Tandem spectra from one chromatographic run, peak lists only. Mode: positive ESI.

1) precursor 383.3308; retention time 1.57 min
(157.138,9)
(175.143,6)
(197.188,6)
(239.184,11)
(247.301,14)
(257.278,10)
(271.255,7)
(285.265,6)
(298.902,5)
(301.045,7)
(323.134,10)
(325.318,8)
(355.340,5)
(365.291,100)

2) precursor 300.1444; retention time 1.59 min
(157.141,8)
(159.083,16)
(170.118,16)
(218.260,16)
(240.160,14)
(241.249,10)
(242.202,11)
(255.315,8)
(256.311,13)
(258.224,14)
(259.056,22)
(264.262,11)
(282.277,91)
(283.219,100)

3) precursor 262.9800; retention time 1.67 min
(105.032,53)
(123.115,12)
(128.905,16)
(132.147,100)
(137.137,6)
(155.148,5)
(180.982,12)
(199.081,6)
(203.083,19)
(205.043,5)
(221.145,15)
(221.969,9)
(235.238,6)
(245.219,52)

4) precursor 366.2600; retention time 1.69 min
(171.089,14)
(191.153,10)
(198.243,12)
(279.248,20)
(280.957,52)
(284.251,24)
(285.029,24)
(302.986,15)
(307.312,14)
(321.354,12)
(325.112,12)
(331.408,47)
(348.356,37)
(349.341,100)

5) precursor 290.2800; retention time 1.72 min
(165.120,13)
(169.147,18)
(185.008,20)
(187.202,13)
(204.927,28)
(227.095,39)
(231.112,50)
(232.918,13)
(248.945,16)
(255.134,13)
(261.089,13)
(262.215,13)
(272.139,33)
(273.058,100)

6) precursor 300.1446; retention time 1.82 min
(128.919,7)
(139.157,7)
(144.171,7)
(182.221,12)
(205.088,9)
(229.074,7)
(240.284,12)
(241.060,11)
(261.095,7)
(266.281,7)
(268.291,11)
(282.181,100)
(283.186,58)
(300.147,30)

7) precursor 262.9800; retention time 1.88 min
(105.048,33)
(128.891,4)
(132.118,100)
(149.090,4)
(163.192,5)
(164.990,13)
(179.107,11)
(181.052,8)
(203.162,4)
(205.158,8)
(217.195,6)
(219.188,4)
(222.023,5)
(245.125,65)

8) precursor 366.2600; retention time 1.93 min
(177.129,11)
(204.145,13)
(226.222,22)
(251.108,12)
(266.760,10)
(279.302,65)
(281.058,22)
(284.991,13)
(303.015,14)
(306.172,15)
(308.132,11)
(324.204,11)
(331.275,36)
(348.345,100)

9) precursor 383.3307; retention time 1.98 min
(109.121,8)
(159.158,7)
(163.140,15)
(175.054,6)
(229.220,6)
(253.248,12)
(271.334,7)
(283.290,6)
(285.271,15)
(298.103,7)
(301.089,7)
(323.193,16)
(365.282,100)
(366.221,13)

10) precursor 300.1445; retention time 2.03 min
(97.043,19)
(129.998,16)
(189.031,7)
(195.153,9)
(212.250,9)
(240.215,7)
(241.003,19)
(246.189,13)
(255.249,5)
(265.214,16)
(268.303,19)
(271.882,24)
(282.193,100)
(283.175,66)

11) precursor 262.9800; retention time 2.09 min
(105.060,42)
(128.950,10)
(132.129,100)
(165.079,13)
(173.114,4)
(181.052,17)
(203.230,14)
(204.927,6)
(207.148,4)
(217.227,4)
(220.881,8)
(235.238,11)
(243.020,8)
(245.273,60)

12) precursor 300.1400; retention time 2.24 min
(129.087,7)
(154.145,12)
(181.000,7)
(186.170,12)
(214.255,8)
(238.278,9)
(239.253,7)
(240.185,22)
(241.187,56)
(258.893,64)
(277.018,25)
(282.308,95)
(283.300,100)
(284.238,18)

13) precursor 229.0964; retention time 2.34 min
(98.108,8)
(114.076,7)
(117.096,100)
(147.003,17)
(165.040,30)
(169.966,6)
(171.000,6)
(193.105,9)
(194.052,6)
(199.131,14)
(210.053,11)
(211.178,58)
(212.051,38)
(223.980,6)

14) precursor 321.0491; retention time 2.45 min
(165.147,5)
(195.089,100)
(277.174,24)
(303.298,10)

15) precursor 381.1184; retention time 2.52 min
(265.240,19)
(268.076,7)
(287.324,7)
(294.108,16)
(299.150,15)
(307.340,13)
(321.217,26)
(323.042,100)
(335.373,15)
(339.232,7)
(345.282,22)
(349.188,17)
(363.299,83)
(373.299,14)

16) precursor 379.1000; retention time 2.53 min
(193.147,8)
(248.137,7)
(266.287,12)
(287.298,28)
(292.163,9)
(295.042,6)
(297.132,13)
(319.066,23)
(321.108,100)
(335.241,7)
(347.221,42)
(361.301,24)
(362.229,11)
(370.802,56)

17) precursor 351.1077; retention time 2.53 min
(128.954,100)
(164.921,56)
(171.119,34)
(172.123,20)
(192.097,21)
(235.982,46)
(268.208,16)
(268.889,19)
(288.070,21)
(294.312,15)
(298.154,15)
(301.935,17)

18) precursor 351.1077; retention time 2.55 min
(172.215,16)
(181.182,10)
(211.121,37)
(254.002,21)
(259.301,12)
(269.109,32)
(277.250,29)
(291.154,49)
(293.109,36)
(305.178,18)
(307.285,26)
(309.057,27)
(319.091,15)
(333.156,100)

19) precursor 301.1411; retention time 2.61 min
(128.954,1)
(219.096,1)
(241.097,2)
(245.079,2)
(255.113,15)
(272.149,1)
(283.108,3)
(301.145,100)

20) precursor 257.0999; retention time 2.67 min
(117.127,50)
(140.036,19)
(142.144,8)
(159.037,100)
(165.127,6)
(169.218,11)
(193.221,14)
(199.186,12)
(221.208,6)
(225.057,53)
(227.141,6)
(229.200,5)
(239.248,68)
(240.270,14)

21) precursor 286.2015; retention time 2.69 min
(84.982,18)
(125.117,4)
(204.100,41)
(205.037,4)
(225.977,6)
(227.080,100)
(228.032,3)
(269.187,3)

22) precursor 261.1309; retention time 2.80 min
(112.098,16)
(125.098,14)
(145.168,15)
(175.162,30)
(179.098,90)
(183.060,32)
(191.219,13)
(201.156,15)
(202.180,43)
(203.098,15)
(215.158,18)
(228.922,75)
(233.266,14)
(243.173,100)

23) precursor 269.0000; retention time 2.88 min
(103.050,6)
(104.992,100)
(128.954,87)
(143.138,6)
(186.912,75)
(186.995,27)
(210.053,16)
(229.923,13)
(237.111,9)
(239.920,7)
(251.128,10)
(251.164,6)
(251.200,16)
(257.803,7)

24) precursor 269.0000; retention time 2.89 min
(129.033,16)
(155.070,11)
(181.118,5)
(187.022,28)
(199.246,8)
(205.246,10)
(209.192,15)
(210.185,11)
(211.239,10)
(223.135,5)
(233.210,11)
(237.166,19)
(251.151,100)
(252.178,15)

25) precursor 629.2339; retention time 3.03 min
(331.077,100)
(332.065,5)
(343.107,36)

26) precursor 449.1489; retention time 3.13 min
(260.993,14)
(337.023,52)
(393.086,100)
(449.148,20)

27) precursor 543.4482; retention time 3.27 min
(128.954,52)
(164.921,14)
(184.170,64)
(209.201,14)
(210.185,100)
(227.211,87)
(320.918,19)
(378.964,17)
(435.361,30)
(436.338,17)
(453.369,67)
(507.962,12)
(511.455,12)
(525.287,17)

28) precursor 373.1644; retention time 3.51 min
(132.990,75)
(194.029,4)
(205.023,100)
(261.227,3)
(286.117,4)
(290.997,3)
(313.133,12)
(355.142,24)
(356.153,10)

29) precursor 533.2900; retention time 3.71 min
(383.223,10)
(433.352,9)
(443.266,23)
(448.016,9)
(451.069,43)
(469.180,100)
(472.985,49)
(475.170,30)
(497.335,22)
(501.220,87)
(514.656,24)
(515.456,74)
(516.357,33)
(524.613,20)

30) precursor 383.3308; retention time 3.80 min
(145.079,10)
(157.069,9)
(175.098,7)
(247.244,10)
(253.230,7)
(257.197,7)
(271.255,8)
(322.796,11)
(323.947,8)
(325.257,8)
(327.221,10)
(355.340,11)
(365.243,100)
(366.289,11)

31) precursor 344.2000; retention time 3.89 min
(104.992,100)
(128.953,44)
(144.101,18)
(180.980,11)
(204.941,20)
(232.847,11)
(262.898,76)
(262.982,61)
(280.909,33)
(283.189,12)
(284.193,78)
(285.200,54)
(297.125,19)
(318.895,13)

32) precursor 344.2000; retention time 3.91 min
(85.058,13)
(226.257,8)
(240.224,8)
(259.098,8)
(263.049,13)
(280.177,6)
(284.211,36)
(285.147,100)
(286.159,35)
(288.220,9)
(297.298,6)
(312.088,26)
(326.193,27)
(327.250,46)

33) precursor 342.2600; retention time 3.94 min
(85.052,23)
(181.184,9)
(283.208,100)

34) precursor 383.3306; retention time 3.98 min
(157.099,13)
(163.045,6)
(183.100,5)
(201.164,5)
(213.205,7)
(247.211,12)
(253.263,8)
(323.067,6)
(325.402,13)
(339.057,5)
(341.138,5)
(347.372,8)
(365.361,100)
(366.373,11)

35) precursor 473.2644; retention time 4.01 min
(199.057,7)
(341.160,8)
(345.172,6)
(357.324,9)
(377.296,15)
(391.079,13)
(413.178,20)
(415.142,13)
(417.204,26)
(419.343,6)
(427.286,10)
(437.261,45)
(454.226,17)
(455.263,100)

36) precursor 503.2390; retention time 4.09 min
(119.122,6)
(264.247,11)
(265.274,3)
(280.217,4)
(281.134,5)
(415.181,28)
(416.179,100)
(445.046,5)
(485.336,9)

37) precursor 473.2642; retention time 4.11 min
(267.211,12)
(357.209,34)
(387.347,16)
(390.901,14)
(411.458,11)
(412.680,18)
(413.425,32)
(415.049,53)
(417.156,46)
(419.304,12)
(431.355,20)
(437.276,65)
(454.524,25)
(455.370,100)

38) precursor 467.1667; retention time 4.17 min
(291.269,22)
(385.020,20)
(389.150,39)
(407.162,27)
(409.145,23)
(410.135,53)
(411.163,65)
(430.727,21)
(431.384,30)
(435.269,43)
(448.253,20)
(449.244,100)
(450.095,35)
(458.842,65)

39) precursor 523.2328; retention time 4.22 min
(335.254,11)
(406.823,22)
(438.785,15)
(441.043,21)
(463.133,61)
(464.457,31)
(465.168,100)
(478.394,9)
(487.086,28)
(502.573,9)
(504.468,86)
(505.390,40)
(506.105,14)
(517.408,11)

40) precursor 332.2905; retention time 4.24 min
(230.134,20)
(256.072,26)
(263.188,22)
(270.324,16)
(271.958,19)
(276.160,18)
(287.260,24)
(290.105,19)
(297.285,18)
(301.251,44)
(302.144,47)
(314.205,100)
(315.071,80)
(316.007,18)

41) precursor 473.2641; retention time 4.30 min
(357.077,27)
(363.320,14)
(391.136,33)
(409.419,17)
(413.139,59)
(414.204,11)
(415.036,48)
(417.358,73)
(419.393,17)
(429.274,20)
(431.521,12)
(437.359,71)
(438.294,12)
(455.432,100)

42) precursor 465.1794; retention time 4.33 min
(331.111,4)
(387.201,51)
(408.194,5)
(409.114,100)
(433.169,82)
(447.346,4)

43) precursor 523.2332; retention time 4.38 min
(205.147,3)
(373.252,4)
(441.073,4)
(447.108,3)
(463.229,7)
(465.221,100)
(479.280,4)
(487.332,4)
(505.361,19)
(506.376,3)

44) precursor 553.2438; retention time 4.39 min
(465.266,57)
(466.276,60)
(493.008,6)
(495.148,100)
(535.252,9)

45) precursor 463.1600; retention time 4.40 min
(275.008,15)
(351.039,21)
(407.102,100)
(463.165,29)

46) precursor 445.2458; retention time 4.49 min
(285.228,5)
(307.333,5)
(315.238,7)
(325.396,6)
(329.202,7)
(362.937,13)
(371.226,6)
(385.101,6)
(391.377,11)
(399.374,14)
(401.235,5)
(409.355,15)
(427.361,100)
(429.055,43)

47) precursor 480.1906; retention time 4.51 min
(179.045,4)
(180.042,13)
(275.008,4)
(351.040,12)
(369.186,4)
(407.102,100)
(424.130,11)
(463.165,27)
(480.194,10)

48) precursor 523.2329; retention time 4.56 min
(438.790,3)
(463.097,14)
(463.769,4)
(465.183,100)
(491.512,7)
(504.512,17)
(505.370,12)

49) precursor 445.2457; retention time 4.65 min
(277.295,11)
(311.258,11)
(333.414,17)
(347.257,13)
(362.977,33)
(367.177,7)
(385.050,25)
(387.211,31)
(409.391,42)
(413.185,9)
(415.186,15)
(427.147,100)
(429.080,28)
(436.777,32)

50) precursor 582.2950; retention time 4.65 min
(195.042,15)
(313.119,10)
(369.182,22)
(439.128,51)
(495.190,100)

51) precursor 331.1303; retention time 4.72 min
(101.078,3)
(175.001,61)
(181.084,5)
(227.009,9)
(231.120,42)
(270.952,3)
(275.045,100)
(313.306,10)

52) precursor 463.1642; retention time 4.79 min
(245.092,7)
(252.895,6)
(275.052,25)
(351.095,22)
(403.093,12)
(406.093,11)
(407.066,91)
(417.497,7)
(419.224,8)
(427.313,19)
(444.335,15)
(445.310,76)
(446.096,5)
(463.170,100)

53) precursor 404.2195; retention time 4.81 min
(248.118,12)
(319.145,22)
(322.138,12)
(344.247,32)
(345.061,20)
(346.215,52)
(347.059,20)
(348.116,26)
(360.368,11)
(368.369,16)
(374.059,12)
(376.314,11)
(386.321,100)
(387.340,36)

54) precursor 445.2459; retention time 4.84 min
(303.189,12)
(331.358,15)
(343.349,13)
(347.320,11)
(362.991,22)
(385.288,21)
(387.103,22)
(391.394,10)
(399.399,12)
(403.343,10)
(409.476,47)
(427.350,100)
(429.248,38)
(436.932,12)

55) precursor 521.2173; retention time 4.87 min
(264.278,18)
(265.254,7)
(279.296,4)
(280.233,7)
(282.313,3)
(347.263,15)
(439.010,4)
(485.408,4)
(502.510,100)
(503.501,59)
(504.409,3)

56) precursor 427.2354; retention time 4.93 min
(269.244,35)
(287.336,10)
(311.312,9)
(315.177,18)
(339.165,8)
(345.018,54)
(367.180,26)
(369.057,34)
(391.172,14)
(399.333,9)
(408.431,12)
(409.403,100)
(410.397,14)
(418.441,6)

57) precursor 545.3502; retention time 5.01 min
(377.184,13)
(391.373,40)
(423.308,100)
(437.331,28)
(455.494,21)
(463.045,18)
(485.076,27)
(487.152,29)
(501.089,13)
(502.842,15)
(509.245,19)
(513.444,23)
(527.227,93)
(528.205,26)

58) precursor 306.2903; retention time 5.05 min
(82.915,16)
(178.162,17)
(220.979,45)
(234.077,20)
(236.032,15)
(246.246,42)
(247.061,81)
(262.167,40)
(263.997,18)
(269.931,20)
(271.177,15)
(278.217,29)
(288.178,100)
(289.073,37)

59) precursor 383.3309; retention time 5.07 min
(145.133,5)
(147.036,6)
(163.113,6)
(175.170,8)
(239.232,7)
(247.267,8)
(271.316,6)
(286.987,5)
(298.931,8)
(323.149,13)
(325.237,7)
(365.269,79)
(366.312,6)
(383.325,100)

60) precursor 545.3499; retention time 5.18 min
(391.461,25)
(423.412,96)
(437.516,21)
(455.254,19)
(485.104,19)
(486.825,35)
(487.429,18)
(489.145,22)
(500.985,37)
(509.482,20)
(513.519,28)
(527.456,100)
(528.273,32)
(536.330,18)

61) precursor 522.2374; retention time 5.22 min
(207.173,6)
(279.175,30)
(280.185,14)
(329.388,12)
(347.292,88)
(348.281,46)
(437.138,8)
(449.119,36)
(468.545,10)
(485.400,10)
(486.379,9)
(503.460,100)
(504.453,50)
(505.251,15)

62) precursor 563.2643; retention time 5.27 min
(478.216,15)
(479.150,8)
(481.098,19)
(503.116,44)
(505.355,29)
(506.608,9)
(507.244,65)
(519.344,9)
(521.128,14)
(526.844,9)
(531.212,12)
(544.419,78)
(545.374,100)
(546.555,10)

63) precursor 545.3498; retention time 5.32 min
(377.250,24)
(416.454,15)
(423.445,38)
(449.285,33)
(451.383,15)
(478.294,16)
(486.282,29)
(487.381,36)
(501.469,19)
(509.266,43)
(513.330,38)
(527.251,100)
(528.191,47)
(535.757,18)

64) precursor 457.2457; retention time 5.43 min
(325.384,5)
(341.246,5)
(343.292,6)
(357.176,10)
(372.213,9)
(375.032,8)
(397.029,15)
(399.259,28)
(401.276,6)
(411.364,12)
(413.383,13)
(421.307,17)
(439.322,100)
(440.366,7)

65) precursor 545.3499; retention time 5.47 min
(429.006,19)
(433.256,13)
(460.942,17)
(462.941,12)
(485.041,43)
(486.506,18)
(487.251,33)
(489.211,17)
(501.200,38)
(509.321,13)
(513.279,40)
(527.227,100)
(528.330,33)
(530.788,17)

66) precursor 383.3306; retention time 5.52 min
(107.108,10)
(213.217,9)
(247.308,12)
(253.198,7)
(271.291,11)
(283.330,10)
(285.356,10)
(299.038,7)
(301.016,7)
(323.062,15)
(325.057,7)
(347.328,8)
(365.252,100)
(366.297,22)

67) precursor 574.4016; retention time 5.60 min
(431.316,21)
(485.253,6)
(487.249,100)
(491.588,7)
(492.829,14)
(514.202,9)
(515.157,9)
(517.224,8)
(529.929,6)
(531.103,8)
(542.390,18)
(555.527,11)
(556.431,50)
(557.379,24)

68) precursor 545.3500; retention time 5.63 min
(361.271,10)
(427.311,13)
(446.318,9)
(453.458,10)
(455.397,12)
(485.078,29)
(486.137,12)
(486.925,39)
(487.565,14)
(500.831,13)
(501.518,11)
(504.503,17)
(509.213,10)
(527.372,100)

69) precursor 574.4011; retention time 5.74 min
(109.883,4)
(133.104,4)
(139.113,7)
(221.096,5)
(319.105,4)
(358.365,4)
(375.172,100)
(375.319,4)
(410.850,5)
(431.235,80)
(487.297,24)
(542.382,4)
(555.436,9)
(556.336,4)

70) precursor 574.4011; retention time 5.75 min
(431.185,18)
(487.180,100)
(489.135,5)
(490.456,4)
(492.537,8)
(514.409,10)
(515.313,10)
(516.264,5)
(517.102,6)
(541.759,4)
(555.423,17)
(556.381,29)
(557.390,27)
(565.524,5)

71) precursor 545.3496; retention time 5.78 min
(369.100,19)
(371.256,17)
(390.413,15)
(391.363,16)
(409.395,11)
(416.225,18)
(453.204,15)
(460.929,16)
(463.277,27)
(485.091,13)
(487.111,41)
(503.194,15)
(513.395,19)
(527.192,100)

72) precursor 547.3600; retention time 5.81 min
(128.954,65)
(190.046,40)
(197.861,42)
(205.872,47)
(235.999,42)
(279.229,58)
(301.364,40)
(328.406,53)
(329.197,44)
(335.188,55)
(371.164,69)
(377.200,100)
(514.471,47)
(528.514,83)

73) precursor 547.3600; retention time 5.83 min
(323.155,9)
(427.356,7)
(462.267,7)
(463.042,10)
(473.260,8)
(487.254,21)
(489.206,13)
(503.136,14)
(511.483,13)
(515.428,12)
(528.517,24)
(529.477,100)
(530.421,33)
(538.534,11)

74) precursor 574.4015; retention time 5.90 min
(139.112,4)
(156.113,3)
(303.951,3)
(319.112,4)
(373.935,3)
(375.172,100)
(377.197,4)
(395.216,3)
(420.367,8)
(431.235,67)
(487.297,24)
(560.217,3)
(574.409,24)

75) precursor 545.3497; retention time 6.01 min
(279.305,17)
(339.278,10)
(355.236,10)
(427.177,10)
(431.242,11)
(445.397,14)
(485.367,43)
(487.371,12)
(491.410,17)
(503.372,13)
(510.536,18)
(519.049,19)
(527.371,100)
(528.447,31)

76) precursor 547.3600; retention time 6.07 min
(413.407,8)
(431.986,7)
(433.335,7)
(459.348,13)
(462.250,11)
(487.268,39)
(488.255,11)
(489.381,17)
(493.404,7)
(511.363,12)
(515.547,13)
(528.636,25)
(529.434,100)
(530.450,24)

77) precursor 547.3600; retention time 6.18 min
(178.093,74)
(271.884,78)
(282.861,100)
(327.088,95)
(362.021,87)
(434.722,100)
(541.218,78)

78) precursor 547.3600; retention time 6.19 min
(281.309,8)
(371.313,8)
(419.469,11)
(431.454,14)
(433.409,12)
(435.292,19)
(487.353,36)
(488.450,27)
(489.278,16)
(504.369,8)
(511.565,20)
(528.492,35)
(529.481,100)
(530.439,32)

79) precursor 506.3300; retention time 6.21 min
(184.073,13)
(375.175,7)
(376.175,45)
(377.178,69)
(432.239,27)
(433.242,100)
(488.491,4)
(489.304,61)

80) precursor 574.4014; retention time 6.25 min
(128.984,5)
(139.989,5)
(161.903,5)
(203.809,5)
(219.753,6)
(265.921,5)
(304.245,5)
(375.173,100)
(377.201,10)
(402.899,5)
(431.235,65)
(487.296,14)
(524.356,7)
(545.333,9)

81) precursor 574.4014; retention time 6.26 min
(375.323,6)
(431.305,50)
(481.174,12)
(482.057,6)
(486.116,4)
(487.331,100)
(513.375,3)
(514.223,6)
(515.373,6)
(516.367,12)
(538.306,4)
(555.424,5)
(556.585,31)
(557.526,17)

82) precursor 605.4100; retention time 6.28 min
(545.238,3)
(546.374,22)
(547.351,100)
(586.690,3)
(587.478,11)

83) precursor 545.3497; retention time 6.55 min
(184.005,100)
(185.006,16)
(526.321,40)
(527.292,76)

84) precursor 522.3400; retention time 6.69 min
(104.107,4)
(184.073,100)
(185.077,39)
(186.078,28)

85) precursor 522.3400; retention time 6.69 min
(184.037,80)
(185.051,35)
(186.044,22)
(486.458,3)
(502.339,3)
(503.397,23)
(504.346,100)

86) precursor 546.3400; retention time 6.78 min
(104.107,39)
(105.110,11)
(125.000,3)
(167.980,5)
(184.073,100)
(185.077,34)
(186.078,21)
(485.203,6)
(528.336,7)
(546.346,12)

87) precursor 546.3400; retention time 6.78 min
(184.062,30)
(185.066,9)
(485.235,5)
(526.652,4)
(527.358,100)
(528.335,53)

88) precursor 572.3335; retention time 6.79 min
(184.041,100)
(184.986,7)
(553.386,19)
(554.378,16)

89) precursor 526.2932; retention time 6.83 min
(180.969,6)
(269.175,2)
(385.237,22)
(467.201,5)
(508.241,62)
(526.297,100)

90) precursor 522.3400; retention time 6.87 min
(104.107,47)
(105.110,15)
(184.073,100)
(185.077,37)
(186.078,23)
(503.333,4)
(504.336,17)
(522.346,62)

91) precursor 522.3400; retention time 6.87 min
(184.068,33)
(185.075,10)
(186.067,6)
(502.411,3)
(503.385,69)
(504.355,100)

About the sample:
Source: Homo sapiens
MS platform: LTQ Velos ETD
Clinical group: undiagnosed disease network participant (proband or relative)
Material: blood plasma
Method: LC-MS/MS lipidomics, positive mode
Project: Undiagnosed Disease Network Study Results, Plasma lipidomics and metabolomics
